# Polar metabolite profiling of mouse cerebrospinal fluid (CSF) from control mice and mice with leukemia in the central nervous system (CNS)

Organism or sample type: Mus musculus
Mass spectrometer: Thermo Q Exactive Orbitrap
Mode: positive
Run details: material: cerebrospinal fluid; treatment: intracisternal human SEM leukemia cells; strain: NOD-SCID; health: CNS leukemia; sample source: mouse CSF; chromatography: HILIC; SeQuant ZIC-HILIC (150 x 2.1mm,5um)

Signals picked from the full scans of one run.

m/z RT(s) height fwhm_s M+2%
215.016 600 4.0e5 6 -
139.055 602 1.5e6 13 -
305.086 602 5.7e5 35 -
482.149 602 4.9e5 27 -
134.045 602 3.4e5 8 -
175.023 602 2.8e5 25 -
276.090 602 2.8e5 21 -
297.056 602 2.3e5 8 -
377.070 602 1.9e5 19 -
221.076 603 2.1e6 67 -
299.036 603 2.1e6 14 -
437.091 603 1.1e6 18 -
279.118 603 1.0e6 19 -
454.118 605 1.4e6 16 -
247.044 605 1.4e6 16 -
321.044 605 1.2e6 16 -
602.155 605 1.2e6 11 -
173.020 605 1.0e6 11 -
366.083 605 8.9e5 14 -
176.055 605 8.7e5 16 -
271.092 605 7.3e5 38 -
323.116 605 6.6e5 32 -
442.118 605 5.1e5 16 -
201.039 605 3.8e5 16 -
315.010 605 3.1e5 10 -
140.010 605 2.6e5 10 -
171.028 605 2.5e5 19 -
333.139 605 2.4e5 10 -
475.047 605 2.2e5 10 -
170.092 605 2.2e5 24 -
166.062 607 1.4e6 24 -
321.053 607 9.4e5 14 -
98.984 607 3.4e5 11 -
84.064 607 2.8e5 30 -
359.060 608 1.1e6 29 -
277.150 608 6.5e5 11 -
121.069 608 5.4e5 38 -
172.108 608 4.8e5 14 -
167.045 608 2.9e5 24 -
273.119 608 2.8e5 11 -
417.065 608 2.6e5 13 -
152.081 608 1.9e5 10 -
270.044 610 8.4e5 16 -
389.070 610 7.7e5 29 -
166.060 610 6.3e5 19 -
292.113 610 6.1e5 37 -
287.158 610 4.3e5 13 -
234.108 610 2.9e5 13 -
125.107 610 2.9e5 45 -
166.013 611 7.3e5 27 -
192.067 611 5.5e5 16 -
339.119 611 4.3e5 14 -
183.029 611 1.8e5 11 -
576.175 611 1.8e5 10 -
166.064 613 1.9e6 25 -
166.077 613 1.3e6 32 -
100.112 613 7.9e5 580 -
207.097 613 3.0e5 48 -
428.036 613 2.7e5 8 -
74.024 613 2.2e5 22 -
248.123 615 9.3e5 18 -
175.082 615 7.8e5 14 -
377.106 615 7.4e5 11 -
279.154 615 7.2e5 19 -
234.024 615 5.3e5 13 -
333.128 615 2.8e5 19 -
124.041 615 2.5e5 14 -
445.060 615 2.1e5 6 -
167.068 616 1.1e6 27 -
423.077 616 6.3e5 11 -
263.076 616 5.0e5 45 -
216.014 616 4.3e5 14 -
166.016 616 4.2e5 18 -
213.040 616 3.9e5 10 -
166.056 616 3.2e5 14 -
429.059 616 2.5e5 21 -
103.039 616 2.3e5 24 -
211.071 616 2.1e5 21 -
166.065 618 1.9e6 22 -
290.019 618 3.4e5 10 -
275.134 618 3.1e5 8 -
384.092 619 5.2e5 24 -
307.065 619 3.2e5 33 -
302.097 619 2.8e5 10 -
311.086 619 2.5e5 22 -
324.128 619 2.2e5 21 -
305.097 621 1.5e6 17 -
356.129 621 1.1e6 13 -
215.066 621 1.1e6 14 -
352.123 621 8.7e5 83 -
374.107 621 8.1e5 38 -
422.128 621 6.7e5 60 -
305.049 621 4.1e5 17 -
358.075 621 3.8e5 116 -
196.081 621 3.7e5 24 -
240.049 621 3.4e5 70 -
284.076 621 3.1e5 51 -
253.066 621 3.1e5 16 -
269.076 621 3.1e5 27 -
198.039 621 2.3e5 8 -
